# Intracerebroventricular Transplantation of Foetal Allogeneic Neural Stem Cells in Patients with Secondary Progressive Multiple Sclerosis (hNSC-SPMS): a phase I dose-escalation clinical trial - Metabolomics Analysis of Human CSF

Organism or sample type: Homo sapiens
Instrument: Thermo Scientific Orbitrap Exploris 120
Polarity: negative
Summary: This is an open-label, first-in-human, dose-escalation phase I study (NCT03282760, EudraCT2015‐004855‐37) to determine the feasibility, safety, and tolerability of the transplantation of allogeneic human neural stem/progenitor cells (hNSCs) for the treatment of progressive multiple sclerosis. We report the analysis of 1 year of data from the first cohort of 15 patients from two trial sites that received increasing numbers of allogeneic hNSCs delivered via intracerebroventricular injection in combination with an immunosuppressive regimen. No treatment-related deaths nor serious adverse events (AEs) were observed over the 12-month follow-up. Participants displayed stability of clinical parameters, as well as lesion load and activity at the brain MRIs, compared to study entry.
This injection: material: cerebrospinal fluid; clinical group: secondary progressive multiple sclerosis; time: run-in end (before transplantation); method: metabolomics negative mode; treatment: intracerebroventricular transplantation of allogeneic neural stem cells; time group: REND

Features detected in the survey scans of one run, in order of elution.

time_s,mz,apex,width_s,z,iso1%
215,255.0878,6.6e4,2,-,-
216,746.1371,1.2e6,5,1,45
216,806.1348,7.6e5,3,1,60
216,391.3060,3.5e5,15,-,-
216,295.2642,1.6e5,3,-,-
216,367.2435,1.1e5,16,-,-
216,873.1066,9.6e4,2,1,69
216,248.5817,8.5e4,3,-,-
216,863.0735,8.1e4,3,1,46
216,444.2447,7.8e4,6,-,-
216,367.2154,6.7e4,4,-,-
216,136.8632,3.9e5,5,-,-
216,113.9914,8.2e4,4,-,-
216,80.9169,4.4e5,2,-,-
216,256.8463,2.0e5,5,-,-
216,861.0739,9.8e4,3,-,-
216,216.8538,5.8e5,16,-,-
216,685.1518,4.1e5,2,1,60
216,803.0868,2.8e5,2,1,65
216,505.0511,2.2e5,2,1,41
216,667.1415,2.0e5,2,1,58
216,785.1094,1.7e5,4,-,-
216,523.0623,7.8e4,1,-,-
217,748.1486,7.8e5,2,1,69
217,160.9373,8.9e4,1,-,-
217,160.8693,7.8e4,5,-,-
218,134.8649,8.1e5,19,-,-
218,118.9183,7.5e5,6,-,-
218,136.8917,7.0e5,7,-,-
218,135.8948,3.2e5,9,-,-
218,169.8336,2.6e5,7,-,-
218,240.0771,1.8e5,2,-,-
218,277.0514,5.5e5,4,-,-
218,708.0951,5.0e5,2,-,-
218,158.8709,4.2e5,6,-,-
218,221.8004,1.2e5,2,-,-
218,159.9425,9.5e4,2,-,-
218,257.9391,9.4e4,1,-,-
218,167.8367,2.9e5,12,-,-
218,94.9251,1.9e5,12,-,-
218,445.2390,1.5e5,5,-,-
219,275.0543,1.4e6,5,-,-
219,159.9393,5.9e5,12,-,-
219,134.8661,4.7e5,14,-,-
219,127.8973,3.3e5,11,-,-
219,882.0841,1.8e5,1,-,-
219,223.7980,1.5e5,1,-,-
219,824.1454,1.2e6,2,1,63
219,125.9003,8.6e5,12,-,-
219,125.8991,5.9e5,11,-,-
219,857.0921,4.3e5,2,1,72
219,732.1177,3.6e5,2,1,64
219,709.0920,3.5e5,2,-,-
219,822.1174,3.4e5,2,1,72
219,99.9257,3.0e5,3,-,-
219,672.1187,3.0e5,2,-,-
219,468.2896,2.7e5,4,-,-
219,243.0602,2.2e5,3,-,-
219,846.2030,2.0e5,4,-,-
219,599.0602,1.8e5,1,-,-
219,211.0464,1.6e5,3,-,-
219,679.5461,1.1e5,1,-,-
219,299.0264,5.4e5,3,-,-
219,879.0851,5.1e5,2,1,65
219,464.1132,4.5e5,3,-,-
219,761.1496,3.7e5,2,1,72
219,389.0941,3.5e5,2,-,-
219,821.1160,3.3e5,1,-,-
219,808.1928,2.6e5,3,-,-
219,589.3363,2.5e5,3,-,-
219,169.0344,1.9e5,3,-,-
219,748.1344,1.8e5,1,-,-
219,731.0663,1.6e5,2,-,-
219,242.0381,1.3e5,2,-,-
219,299.0988,1.1e6,4,-,-
219,579.1611,8.7e5,2,1,54
219,511.3585,7.0e5,5,-,-
219,800.1964,5.6e5,2,-,-
219,115.0037,4.7e5,5,-,-
219,801.1983,4.6e5,2,1,47
219,226.0616,4.6e5,3,-,-
219,498.0927,3.6e5,23,-,-
219,116.9724,3.4e5,15,-,-
219,731.1206,3.0e5,1,-,-
219,173.0251,2.9e5,3,-,-
219,576.1610,2.3e5,3,-,-
219,581.0499,2.3e5,2,-,-
219,581.1038,1.4e5,4,-,-
220,150.0092,1.3e6,3,-,-
220,243.0533,9.4e5,3,-,-
220,74.9908,5.9e5,3,-,-
220,136.8632,4.5e5,2,-,-
220,419.1515,4.2e5,5,-,-
220,321.0628,4.1e5,3,-,-
220,74.9900,3.0e5,3,-,-
220,421.1483,2.4e5,4,-,-
220,299.0809,2.3e5,30,-,-
220,93.0013,2.1e5,3,-,-
220,611.3835,2.0e5,4,-,-
220,371.0661,1.8e5,4,-,-
220,337.2362,1.8e5,3,-,-
220,595.1185,1.8e5,2,-,-
220,805.1049,1.7e5,2,-,-
220,523.0800,1.6e5,2,-,-
220,276.0538,1.6e5,4,-,-
220,285.0652,1.5e5,3,-,-
220,298.0464,1.2e6,3,1,11
220,114.9362,7.6e5,6,-,-
220,467.2866,7.6e5,8,-,-
220,241.0392,6.8e5,3,-,-
220,80.9169,5.7e5,16,-,-
220,92.0216,4.2e5,4,-,-
220,317.0723,3.9e5,3,-,-
220,407.2654,2.4e5,4,-,-
220,389.0766,2.3e5,3,-,-
220,374.0447,1.7e5,4,-,-
220,285.0832,1.7e5,5,-,-
220,534.3544,1.6e5,8,-,-
220,112.9550,1.6e5,9,-,-
220,118.9328,5.5e5,9,-,-
220,521.0829,5.4e5,4,-,-
220,388.0967,4.9e5,2,-,-
220,315.0579,4.6e5,3,-,-
220,929.1324,4.3e5,3,-,-
220,247.0438,3.0e5,3,-,-
220,227.0219,2.8e5,3,-,-
220,375.0420,2.5e5,2,-,-
220,781.0939,2.5e5,3,-,-
220,581.1586,2.3e5,3,-,-
220,448.0642,2.1e5,3,-,-
220,500.0901,2.0e5,7,-,-
220,465.1100,1.4e5,4,-,-
220,180.0336,1.1e5,8,-,-
221,78.9189,6.1e5,75,-,-
221,447.0642,4.2e5,3,-,-
221,156.9446,3.1e5,8,-,-
221,169.8338,2.2e5,3,-,-
221,443.2422,4.4e5,9,-,-
221,677.5497,3.3e5,3,1,60
221,160.8681,2.8e5,3,-,-
221,160.9367,1.5e5,2,-,-
221,847.2023,1.3e5,2,-,-
221,931.1309,2.4e5,4,1,70
221,236.0963,1.5e5,2,-,-
221,588.3409,1.3e5,3,-,-
221,300.0981,1.1e5,2,-,-
221,653.4593,1.7e5,4,-,-
221,746.1180,1.4e5,3,-,-
222,748.1478,1.0e6,2,1,60
222,339.1998,1.2e5,3,-,-
222,819.1577,1.1e5,2,-,-
222,135.9710,7.8e4,3,-,-
222,655.1228,2.8e5,2,1,67
222,136.8632,2.5e5,2,-,-
222,114.0197,1.4e5,2,-,-
222,501.0870,8.2e4,4,-,-
222,505.0511,1.0e6,2,1,39
222,667.1412,8.1e5,3,1,66
222,523.0621,3.0e5,2,1,34
222,745.1179,2.3e5,3,-,-
222,82.9541,1.7e5,6,-,-
222,731.1211,1.0e5,2,-,-
222,425.0712,6.8e4,1,-,-
222,745.1375,1.4e6,2,1,47
222,803.0870,7.2e5,2,1,70
222,824.1454,4.2e5,2,1,58
222,880.0858,3.9e5,2,1,75
222,655.0687,1.7e5,5,-,-
222,423.0741,1.4e5,5,-,-
222,753.1023,1.0e5,2,1,64
223,167.0381,1.2e6,2,-,-
223,879.0855,3.8e5,2,-,-
223,761.1496,2.9e5,2,1,68
223,509.0647,1.3e5,2,-,-
223,123.9021,1.4e6,6,-,-
223,821.1161,4.7e5,2,1,63
223,371.1383,1.5e5,6,-,-
223,806.1052,1.5e5,4,-,-
223,198.9316,6.7e4,4,-,-
223,216.8538,7.5e5,5,-,-
223,857.0927,3.0e5,2,1,66
223,163.0400,1.7e5,5,-,-
223,731.0664,1.6e5,3,1,73
223,804.1610,1.2e5,4,1,67
223,650.1257,8.8e4,2,-,-
223,779.5712,8.0e4,3,-,-
223,575.1066,7.6e4,4,-,-
223,535.1349,7.6e4,8,-,-
224,373.0452,6.0e5,4,-,-
224,87.0088,5.3e5,5,-,-
224,803.1061,3.5e5,4,1,71
224,248.0799,3.2e5,5,-,-
224,166.9937,2.9e5,6,-,-
224,256.8463,2.6e5,5,-,-
224,225.0077,2.0e5,3,-,-
224,237.0984,1.9e5,3,-,-
224,136.8630,1.8e5,2,-,-
224,618.4848,1.4e5,6,-,-
224,955.1216,1.1e5,3,-,-
224,781.1135,1.1e5,2,1,60
224,361.2595,8.2e4,2,-,-
224,95.9523,6.7e4,3,-,-
224,214.8593,6.6e4,4,-,-
224,276.0579,6.6e4,2,-,-
224,341.1740,7.6e5,4,1,16
224,253.2173,3.1e5,4,-,-
224,281.2485,2.2e5,4,-,-
224,419.1515,2.1e5,3,-,-
224,418.3441,1.8e5,5,-,-
224,535.0985,1.5e5,2,1,46
224,585.5283,1.4e5,5,-,-
224,372.2940,1.2e5,4,-,-
224,803.1599,1.2e5,4,-,-
224,367.2435,1.2e5,4,-,-
224,222.1211,1.1e5,5,-,-
224,366.2172,9.6e4,3,-,-
224,669.2982,8.8e4,5,-,-
224,595.3719,8.2e4,2,-,-
224,403.2887,8.2e4,4,-,-
224,819.1364,8.0e4,4,-,-
224,431.0324,6.8e4,3,-,-
224,65.0145,5.5e5,19,-,-
224,593.3732,5.1e5,4,-,-
224,126.9050,3.2e5,5,-,-
224,702.5970,3.1e5,8,1,26
224,535.4130,2.2e5,3,-,-
224,648.1279,2.1e5,4,-,-
224,721.0934,1.8e5,2,1,61
224,217.8540,1.6e5,9,-,-
224,306.1966,1.3e5,6,-,-
224,653.4590,9.9e4,3,-,-
224,421.1485,8.8e4,4,-,-
224,444.2448,8.1e4,4,-,-
224,561.4375,7.6e4,2,-,-
224,371.1204,6.8e4,2,-,-
224,631.2470,6.7e4,2,-,-
225,607.2025,2.1e5,2,1,47
225,241.2173,1.7e5,15,-,-
225,595.1200,1.6e5,8,-,-
225,536.3809,1.0e5,5,-,-
225,721.1470,9.4e4,2,-,-
225,525.2012,8.6e4,4,-,-
225,448.0637,8.1e4,4,-,-
225,547.4221,7.6e4,4,-,-
225,259.1188,6.8e4,4,-,-
225,680.5495,6.7e4,2,-,-
225,357.0138,6.6e4,4,-,-
225,417.3406,6.2e5,5,-,-
225,685.1153,3.4e5,2,1,58
225,449.2945,2.4e5,4,1,27
225,520.3937,2.0e5,3,-,-
225,569.3287,1.0e5,2,-,-
225,201.9575,1.0e5,5,-,-
225,433.0666,8.4e4,3,-,-
225,297.1197,7.6e4,4,-,-
225,701.5398,7.1e4,3,-,-
225,645.1305,7.2e5,4,1,58
225,473.3852,6.1e5,4,1,31
225,510.3650,5.9e5,4,-,-
225,445.0847,5.6e5,8,-,-
225,701.5942,5.3e5,8,-,-
225,365.1641,4.6e5,3,-,-
225,101.0244,4.0e5,7,-,-
225,425.1854,3.8e5,5,-,-
225,315.0579,2.9e5,3,-,-
225,617.4822,2.9e5,3,-,-
225,594.3755,2.2e5,5,-,-
225,512.3618,1.9e5,3,-,-
225,817.1580,1.7e5,6,1,75
225,649.1253,1.4e5,3,-,-
225,307.1944,1.3e5,5,-,-
225,179.0563,1.1e5,2,-,-
225,443.1416,1.1e5,3,-,-
225,131.0350,1.0e5,5,-,-
225,453.2710,1.0e5,5,-,-
225,562.3967,9.9e4,2,-,-
225,161.1004,9.4e4,3,-,-
225,418.2995,9.3e4,2,-,-
225,579.3576,8.8e4,2,-,-
225,835.1318,8.7e4,3,-,-
225,579.0702,7.1e4,2,-,-
225,359.0655,7.0e4,4,-,-
225,89.0244,8.6e5,3,-,-
225,669.1749,6.6e5,2,1,62
225,593.1224,5.1e5,6,1,48
225,329.2882,3.3e5,2,-,-
225,655.1593,3.2e5,3,1,52
225,103.0037,3.2e5,3,-,-
225,170.0071,2.8e5,2,-,-
225,371.0658,2.6e5,3,-,-
225,930.1333,2.1e5,3,-,-
225,519.1037,1.6e5,4,-,-
225,102.0197,1.5e5,2,-,-
225,516.3910,1.3e5,3,-,-
225,581.1405,1.2e5,6,1,54
225,447.0814,1.2e5,5,-,-
225,953.1222,1.2e5,5,-,-
225,403.3247,1.1e5,4,-,-
225,687.5786,1.1e5,2,-,-
225,165.0557,1.1e5,3,-,-
225,465.3075,9.9e4,4,-,-
225,300.1025,8.8e4,2,-,-
225,743.1939,8.4e4,3,-,-
225,176.8842,8.1e4,5,-,-
225,72.9931,7.7e4,4,-,-
225,163.0614,7.7e4,4,-,-
225,300.0436,7.6e4,4,-,-
225,316.0573,7.6e4,2,-,-
225,449.0608,7.1e4,4,-,-
225,159.0411,7.1e4,2,-,-
225,276.0538,6.5e4,3,-,-
226,128.0353,1.2e6,1,-,-
226,893.1560,6.4e5,4,1,87
226,669.1207,5.3e5,2,1,51
226,705.0972,3.2e5,2,1,44
226,94.9807,2.6e5,3,-,-
226,403.3064,2.2e5,5,1,40
226,116.0353,1.6e5,2,-,-
226,159.0663,1.6e5,4,-,-
226,351.2209,1.6e5,2,-,-
226,193.0280,1.4e5,1,-,-
226,314.9279,1.3e5,1,-,-
226,171.0663,1.2e5,2,-,-
226,103.9567,1.2e5,9,-,-
226,269.2486,1.1e5,4,-,-
226,215.0925,1.1e5,3,-,-
226,227.0414,1.1e5,3,-,-
226,536.4060,1.0e5,3,-,-
226,577.4327,9.5e4,1,-,-
226,173.0455,7.9e4,5,-,-
226,394.2811,7.7e4,4,-,-
226,219.0875,7.1e4,2,-,-
226,231.0874,7.1e4,2,-,-
226,653.1435,6.5e4,7,-,-
226,103.0401,1.1e6,2,-,-
226,519.3907,6.4e5,3,-,-
226,507.1216,4.3e5,8,1,38
226,351.2028,4.0e5,4,-,-
226,729.1416,3.9e5,2,1,57
226,216.0626,3.0e5,2,-,-
226,179.0350,2.8e5,2,-,-
226,129.0557,2.8e5,6,-,-
226,285.0832,2.5e5,3,-,-
226,232.9246,2.5e5,2,-,-
226,94.9251,2.1e5,3,-,-
226,149.0608,2.1e5,3,-,-
226,306.2015,2.0e5,5,-,-
226,136.8633,2.0e5,2,-,-
226,121.0295,1.9e5,6,-,-
226,446.0844,1.6e5,6,-,-
226,149.9447,1.6e5,8,-,-
226,871.6912,1.5e5,3,1,59
226,202.0470,1.3e5,1,-,-
226,75.0088,1.3e5,5,-,-
226,341.1091,1.1e5,1,-,-
226,136.9912,1.1e5,2,-,-
226,221.0819,1.1e5,3,-,-
226,140.9861,8.8e4,2,-,-
226,201.0768,8.6e4,3,-,-
226,501.4162,7.8e4,2,-,-
226,729.1781,7.3e4,2,-,-
226,521.1373,1.3e6,22,-,-
226,160.9356,3.4e5,2,-,-
226,147.9465,2.6e5,10,-,-
226,174.8872,2.6e5,4,-,-
226,201.9061,1.8e5,2,-,-
226,377.2903,1.6e5,3,-,-
226,185.0432,1.6e5,2,-,-
226,161.9136,1.4e5,1,-,-
226,818.5917,1.3e5,2,-,-
226,846.6228,1.3e5,2,-,-
226,187.0612,8.2e4,4,-,-
226,820.6064,7.9e4,2,-,-
226,939.1612,7.0e4,2,-,-
226,130.9573,7.0e4,2,-,-
226,92.9280,3.5e5,3,-,-
226,223.7984,3.4e5,2,-,-
226,221.8005,2.9e5,2,-,-
226,212.8347,2.8e5,2,-,-
226,135.8948,2.7e5,3,-,-
226,225.7958,2.2e5,2,-,-
226,715.1261,1.6e5,2,1,49
226,134.0473,1.1e5,24,-,-
226,132.9002,1.0e5,2,-,-
226,100.9336,8.8e4,8,-,-
226,137.8919,7.0e4,4,-,-
227,169.8336,2.0e5,1,-,-
227,214.8329,2.0e5,2,-,-
227,247.8430,9.9e4,2,-,-
227,132.8679,6.7e5,2,-,-
227,523.1334,3.1e5,10,-,-
227,187.0976,2.5e5,3,-,-
227,170.8332,2.4e5,2,-,-
227,173.0819,2.4e5,2,-,-
227,208.9346,2.1e5,2,-,-
227,272.8832,1.9e5,1,-,-
227,168.8363,1.6e5,2,-,-
227,145.0506,1.4e5,4,-,-
227,172.8301,1.2e5,2,-,-
227,210.9314,9.9e4,2,-,-
